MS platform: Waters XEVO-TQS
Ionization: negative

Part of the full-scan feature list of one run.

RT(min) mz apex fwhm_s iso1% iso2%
0.62 265.169 7.1e7 16 - -
0.62 264.785 6.8e7 16 - -
0.62 265.105 6.7e7 11 - -
0.62 264.721 6.4e7 16 - -
0.62 292.953 2.5e7 18 - -
0.62 293.145 2.4e7 11 - -
0.62 293.017 2.3e7 11 - -
0.62 292.825 1.9e7 8 - -
0.66 168.819 2.5e7 13 - -
0.66 168.627 2.4e7 13 - -
0.66 168.947 2.4e7 13 - -
0.66 169.139 2.1e7 13 - -
0.70 283.222 1.3e8 11 - -
0.70 255.310 1.3e8 11 - -
0.70 255.246 1.3e8 11 - -
0.70 255.182 1.3e8 11 - -
0.70 255.118 1.3e8 11 - -
0.70 254.990 1.3e8 11 - -
0.70 254.926 1.3e8 11 - -
0.70 254.862 1.3e8 11 - -
0.70 255.054 1.3e8 11 - -
0.70 283.158 1.3e8 11 - -
0.70 254.798 1.3e8 11 - -
0.70 255.374 1.3e8 11 - -
0.70 283.286 1.3e8 11 - -
0.70 282.966 1.3e8 11 - -
0.70 283.094 1.3e8 11 - -
0.70 283.030 1.3e8 11 - -
0.70 283.414 1.3e8 11 - -
0.70 283.350 1.3e8 11 - -
0.70 255.438 1.3e8 11 - -
0.70 274.772 1.3e8 13 - -
0.70 282.902 1.3e8 11 - -
0.70 282.838 1.2e8 11 - -
0.70 282.774 1.2e8 11 - -
0.70 254.734 1.2e8 11 - -
0.70 255.502 1.1e8 11 - -
0.70 283.478 1.1e8 11 - -
0.70 282.710 9.2e7 11 - -
0.70 254.670 8.9e7 11 - -
0.70 283.542 8.2e7 11 - -
0.70 282.646 6.7e7 11 - -
0.70 276.756 6.5e7 16 - -
0.70 255.566 6.2e7 11 - -
0.70 276.884 6.1e7 8 - -
0.70 276.948 6.1e7 11 - -
0.70 276.820 5.9e7 8 - -
0.70 277.012 5.8e7 18 - -
0.70 277.140 5.6e7 11 - -
0.70 283.606 5.5e7 11 - -
0.70 277.076 5.4e7 8 - -
0.70 277.204 5.4e7 8 - -
0.70 276.564 5.0e7 13 - -
0.70 254.606 4.8e7 11 - -
0.70 276.692 4.8e7 8 - -
0.70 278.997 4.7e7 16 - -
0.70 279.061 4.6e7 11 - -
0.70 283.670 4.2e7 16 - -
0.70 121.058 4.2e7 8 - -
0.70 120.994 4.1e7 8 - -
0.70 283.734 3.9e7 18 - -
0.70 277.268 3.9e7 8 - -
0.70 120.866 3.9e7 11 - -
0.70 121.122 3.9e7 11 - -
0.70 255.630 3.7e7 11 - -
0.70 121.250 3.7e7 8 - -
0.70 120.930 3.7e7 11 - -
0.70 121.186 3.6e7 11 - -
0.70 256.142 3.6e7 20 - -
0.70 256.206 3.6e7 22 - -
0.70 253.133 3.6e7 25 - -
0.70 252.941 3.6e7 13 - -
0.70 120.738 3.5e7 11 - -
0.70 255.950 3.5e7 17 - -
0.70 120.802 3.5e7 11 - -
0.70 253.005 3.4e7 13 - -
0.70 253.326 3.4e7 16 - -
0.70 283.862 3.2e7 18 - -
0.70 284.118 3.1e7 22 - -
0.70 252.813 3.1e7 22 - -
0.70 284.310 3.1e7 20 - -
0.70 253.261 3.0e7 18 - -
0.70 282.582 3.0e7 18 - -
0.70 284.182 3.0e7 22 - -
0.70 283.990 3.0e7 18 - -
0.70 252.877 2.9e7 16 - -
0.70 252.749 2.9e7 13 - -
0.70 255.694 2.9e7 13 - -
0.70 255.758 2.9e7 20 - -
0.70 284.438 2.8e7 16 - -
0.70 121.314 2.8e7 8 - -
0.70 283.798 2.8e7 27 - -
0.70 283.926 2.7e7 22 - -
0.70 253.390 2.7e7 25 - -
0.70 120.674 2.7e7 11 - -
0.70 256.462 2.6e7 16 - -
0.70 255.822 2.3e7 20 - -
0.70 168.883 2.3e7 13 - -
0.70 120.610 2.2e7 11 - -
0.70 169.075 2.1e7 11 - -
0.70 227.206 2.1e7 11 - -
0.70 254.542 1.9e7 11 - -
0.70 227.014 1.9e7 11 - -
0.70 168.563 1.8e7 13 - -
0.70 120.546 1.8e7 8 - -
0.70 256.526 1.8e7 22 - -
0.70 227.142 1.7e7 16 - -
0.70 226.886 1.6e7 11 - -
0.70 297.242 1.4e7 8 - -
0.70 268.882 1.4e7 22 - -
0.70 120.482 1.4e7 8 - -
0.70 268.946 1.3e7 16 - -
0.94 179.126 2.7e7 85 - -
0.94 179.062 2.6e7 85 - -
0.94 178.934 2.4e7 88 - -
0.94 179.254 2.4e7 85 - -
0.94 178.614 2.1e7 85 - -
0.94 178.678 2.1e7 85 - -
0.94 255.246 2.0e7 14 - -
0.94 255.118 2.0e7 22 - -
0.94 255.182 1.8e7 30 - -
0.94 61.643 1.7e7 30 - -
0.94 254.990 1.6e7 75 - -
0.94 255.054 1.6e7 70 - -
0.94 62.219 1.6e7 17 - -
0.94 61.707 1.5e7 38 - -
0.94 255.310 1.5e7 38 - -
0.94 254.926 1.5e7 80 - -
0.94 178.550 1.4e7 88 - -
0.94 255.438 1.3e7 70 - -
0.94 61.579 1.2e7 22 - -
0.99 296.922 5.3e7 11 - -
0.99 297.178 5.3e7 11 - -
0.99 297.114 4.8e7 11 - -
0.99 296.794 4.8e7 11 - -
0.99 61.771 1.8e7 46 - -
0.99 62.027 1.8e7 30 - -
0.99 61.899 1.7e7 43 - -
0.99 61.835 1.7e7 56 - -
0.99 62.091 1.6e7 64 - -
0.99 62.155 1.6e7 25 - -
0.99 61.963 1.6e7 54 - -
0.99 255.374 1.4e7 14 - -
0.99 283.030 1.4e7 38 - -
2.17 209.920 3.7e7 11 - -
2.17 209.984 3.3e7 8 - -
2.17 209.856 3.3e7 13 - -
2.17 210.048 3.2e7 8 - -
2.17 197.821 3.1e7 11 - -
2.17 209.728 2.9e7 8 - -
2.17 197.885 2.9e7 11 - -
2.17 197.756 2.9e7 13 - -
2.17 197.692 2.8e7 13 - -
2.17 209.600 2.7e7 11 - -
2.17 197.628 2.6e7 13 - -
2.17 210.176 2.6e7 8 - -
2.17 195.900 2.5e7 11 - -
2.17 197.564 2.5e7 13 - -
2.17 197.949 2.4e7 13 - -
2.17 195.644 2.2e7 11 - -
2.17 195.836 2.2e7 11 - -
2.17 197.436 2.1e7 11 - -
2.17 195.964 2.1e7 11 - -
2.17 197.500 2.1e7 13 - -
2.17 195.516 2.1e7 11 - -
2.17 210.240 2.1e7 11 - -
2.17 195.580 2.0e7 13 - -
2.17 198.013 2.0e7 13 - -
2.17 195.772 2.0e7 13 - -
2.17 195.708 2.0e7 13 - -
2.17 197.372 1.9e7 13 - -
2.17 199.805 1.8e7 11 - -
2.17 197.308 1.8e7 11 - -
2.17 198.077 1.7e7 11 - -
2.17 196.028 1.7e7 13 - -
2.17 195.452 1.6e7 13 - -
2.17 199.677 1.6e7 11 - -
2.17 199.613 1.6e7 11 - -
2.17 195.388 1.6e7 11 - -
2.17 199.741 1.6e7 13 - -
2.17 199.549 1.5e7 11 - -
2.17 196.092 1.5e7 11 - -
2.17 199.933 1.4e7 11 - -
2.17 195.324 1.4e7 11 - -
2.17 199.997 1.3e7 11 - -
2.17 199.485 1.3e7 11 - -
2.22 134.823 1.4e7 13 - -
2.22 134.695 1.3e7 16 - -
2.30 162.929 1.9e7 11 - -
2.30 162.737 1.6e7 13 - -
2.30 162.993 1.4e7 16 - -
2.30 162.865 1.4e7 16 - -
2.30 162.801 1.3e7 16 - -
2.30 160.688 1.3e7 13 - -
2.74 209.856 4.4e7 13 - -
2.74 209.920 4.2e7 13 - -
2.74 209.984 4.2e7 13 - -
2.74 210.048 4.1e7 13 - -
2.74 210.112 3.9e7 13 - -
2.74 209.728 3.6e7 13 - -
2.74 209.792 3.5e7 13 - -
2.74 210.176 3.5e7 13 - -
2.74 197.692 2.7e7 18 - -
2.74 195.708 2.2e7 18 - -
2.74 182.840 2.1e7 11 - -
2.74 195.900 2.0e7 18 - -
2.74 183.096 1.8e7 11 - -
2.74 183.032 1.8e7 11 - -
2.74 182.904 1.8e7 11 - -
2.74 199.805 1.7e7 16 - -
2.74 182.776 1.7e7 11 - -
2.74 209.408 1.6e7 13 - -
2.74 182.712 1.6e7 11 - -
2.74 182.968 1.5e7 11 - -
2.74 197.308 1.5e7 18 - -
2.74 182.648 1.4e7 11 - -
2.74 183.160 1.4e7 11 - -
2.74 200.061 1.3e7 16 - -
2.74 199.869 1.3e7 16 - -
2.74 195.324 1.3e7 18 - -
2.74 199.549 1.3e7 16 - -
2.79 197.885 3.3e7 16 - -
2.79 197.821 3.3e7 16 - -
2.79 197.949 3.0e7 16 - -
2.79 197.628 3.0e7 16 - -
2.79 197.756 2.9e7 18 - -
2.79 198.013 2.7e7 16 - -
2.79 197.564 2.7e7 16 - -
2.79 209.536 2.6e7 13 - -
2.79 209.600 2.6e7 16 - -
2.79 210.240 2.3e7 13 - -
2.79 197.500 2.3e7 18 - -
2.79 195.644 2.1e7 18 - -
2.79 209.472 2.1e7 16 - -
2.79 195.580 2.0e7 18 - -
2.79 195.452 2.0e7 18 - -
2.79 198.077 1.9e7 16 - -
2.79 195.964 1.8e7 18 - -
2.79 197.372 1.8e7 18 - -
2.79 196.028 1.7e7 18 - -
2.79 199.933 1.5e7 18 - -
2.79 210.304 1.5e7 13 - -
2.79 199.741 1.4e7 16 - -
2.79 195.388 1.4e7 18 - -
2.79 199.677 1.4e7 16 - -
2.79 199.485 1.3e7 16 - -
2.79 199.613 1.2e7 16 - -
2.83 195.772 2.5e7 18 - -
2.83 197.436 2.2e7 16 - -
2.83 195.516 2.1e7 18 - -
2.83 195.836 2.1e7 18 - -
2.92 255.822 1.5e7 13 - -
2.92 255.758 1.4e7 13 - -
2.92 255.310 1.4e7 32 - -
2.92 255.566 1.3e7 18 - -
2.92 255.374 1.3e7 18 - -
2.96 178.806 1.4e7 98 - -
2.96 179.190 1.3e7 124 - -
3.05 179.126 1.4e7 53 - -
3.05 179.062 1.3e7 126 - -
3.14 178.998 1.7e7 100 - -
3.23 178.934 1.3e7 98 - -
3.27 216.771 1.4e7 32 - -
3.27 217.155 1.3e7 37 - -
3.36 217.091 1.3e7 42 - -
3.40 178.870 1.5e7 98 - -
3.44 216.899 1.5e7 45 - -
3.58 164.978 8.8e7 11 - -
3.58 165.106 8.3e7 11 - -
3.58 164.914 8.2e7 11 - -
3.58 164.850 8.2e7 11 - -
3.58 165.042 8.0e7 11 - -
3.58 164.786 7.9e7 11 - -
3.58 164.722 7.2e7 11 - -
3.58 165.170 6.9e7 11 - -
3.58 164.658 6.5e7 11 - -
3.58 164.593 5.6e7 11 - -
3.58 165.234 5.5e7 11 - -
3.58 164.529 4.6e7 11 - -
3.58 165.298 4.5e7 11 - -
3.58 121.122 4.1e7 11 - -
3.58 120.930 3.8e7 11 - -
3.58 121.058 3.6e7 11 - -
3.58 120.994 3.6e7 11 - -
3.58 120.866 3.5e7 11 - -
3.58 164.465 3.2e7 11 - -
3.58 121.250 3.1e7 11 - -
3.58 121.186 3.0e7 11 - -
3.58 120.802 2.9e7 11 - -
3.58 165.362 2.7e7 11 - -
3.58 120.674 2.6e7 11 - -
3.58 120.738 2.5e7 11 - -
3.58 120.610 2.5e7 11 - -
3.58 121.314 2.3e7 11 - -
3.58 120.546 2.0e7 11 - -
3.58 164.401 1.5e7 11 - -
3.58 165.426 1.4e7 11 - -
4.28 156.975 4.2e7 8 - -
4.28 156.783 4.0e7 8 - -
4.28 157.039 3.7e7 11 - -
4.28 156.847 3.4e7 8 - -
4.28 156.719 3.4e7 8 - -
4.28 157.103 3.1e7 13 - -
4.28 156.591 2.8e7 8 - -
4.28 156.527 2.5e7 8 - -
4.28 156.463 1.6e7 11 - -
4.32 156.655 3.0e7 8 - -
4.32 451.006 1.3e7 13 - -
4.41 216.835 1.7e7 37 - -
4.41 216.899 1.6e7 40 - -
4.41 217.091 1.5e7 40 - -
4.41 217.219 1.3e7 34 - -
4.54 216.963 1.7e7 37 - -
4.54 216.771 1.7e7 37 - -
4.54 217.027 1.5e7 40 - -
4.54 216.707 1.4e7 37 - -
4.54 217.155 1.4e7 40 - -
4.85 550.608 1.3e8 18 - -
4.85 550.672 1.3e8 18 - -
4.85 550.736 1.3e8 18 - -
4.85 550.800 1.3e8 18 - -
4.85 550.864 1.3e8 18 - -
4.85 550.928 1.3e8 18 - -
4.85 550.992 1.3e8 18 - -
4.85 551.056 1.3e8 18 - -
4.85 551.120 1.3e8 18 - -
4.85 551.184 1.3e8 18 - -
4.85 632.348 1.3e8 16 - -
4.85 632.412 1.3e8 16 - -
4.85 632.476 1.3e8 16 - -
4.85 632.540 1.3e8 18 - -
4.85 632.604 1.3e8 18 - -
4.85 550.544 1.3e8 18 - -
4.85 550.480 1.3e8 18 - -
4.85 469.185 1.3e8 18 - -
4.85 469.249 1.3e8 18 - -
4.85 469.121 1.3e8 18 - -
4.85 550.416 1.3e8 18 - -
4.85 632.668 1.3e8 18 - -
4.85 714.534 1.3e8 18 - -
4.85 714.982 1.3e8 18 - -
4.85 632.796 1.3e8 18 - -
4.85 632.860 1.3e8 18 - -
4.85 632.924 1.3e8 18 - -
4.85 632.988 1.3e8 18 - -
4.85 633.052 1.3e8 18 - -
4.85 633.116 1.3e8 16 - -
4.85 632.732 1.3e8 18 - -
4.85 633.244 1.3e8 16 - -
4.85 633.180 1.3e8 16 - -
4.85 469.057 1.3e8 21 - -
4.85 141.033 1.3e8 26 - -
4.85 140.969 1.3e8 29 - -
4.85 140.905 1.3e8 29 - -
4.85 140.841 1.3e8 26 - -
4.85 140.777 1.3e8 26 - -
4.85 140.713 1.3e8 26 - -
4.85 386.416 1.3e8 18 - -
4.85 386.480 1.3e8 21 - -
4.85 386.544 1.3e8 21 - -
4.85 386.608 1.3e8 21 - -
4.85 386.672 1.3e8 21 - -
4.85 386.736 1.3e8 21 - -
4.85 386.800 1.3e8 21 - -
4.85 386.864 1.3e8 21 - -
4.85 141.097 1.3e8 26 - -
4.85 141.161 1.3e8 26 - -
4.85 304.604 1.3e8 18 - -
4.85 304.668 1.3e8 18 - -
4.85 304.732 1.3e8 18 - -
4.85 304.796 1.3e8 18 - -
4.85 304.860 1.3e8 18 - -
4.85 304.988 1.3e8 18 - -
4.85 305.052 1.3e8 18 - -
4.85 305.116 1.3e8 18 - -
4.85 305.180 1.3e8 18 - -
4.85 304.924 1.3e8 18 - -
4.85 386.928 1.3e8 21 - -
4.85 468.353 1.3e8 18 - -
4.85 468.417 1.3e8 18 - -
4.85 468.481 1.3e8 18 - -
4.85 468.545 1.3e8 18 - -
4.85 468.609 1.3e8 21 - -
4.85 468.673 1.3e8 21 - -
4.85 468.737 1.3e8 21 - -
4.85 468.801 1.3e8 21 - -
4.85 468.865 1.3e8 21 - -
4.85 468.929 1.3e8 21 - -
4.85 468.993 1.3e8 21 - -
4.85 386.992 1.3e8 21 - -
4.85 387.056 1.3e8 21 - -
4.85 387.120 1.3e8 21 - -
4.85 387.184 1.3e8 18 - -
4.85 387.248 1.3e8 18 - -
4.85 387.312 1.3e8 18 - -
4.85 551.376 1.3e8 16 - -
4.85 304.476 1.3e8 16 - -
4.85 550.287 1.3e8 16 - -
4.85 387.376 1.3e8 16 - -
4.85 141.289 1.3e8 24 - -
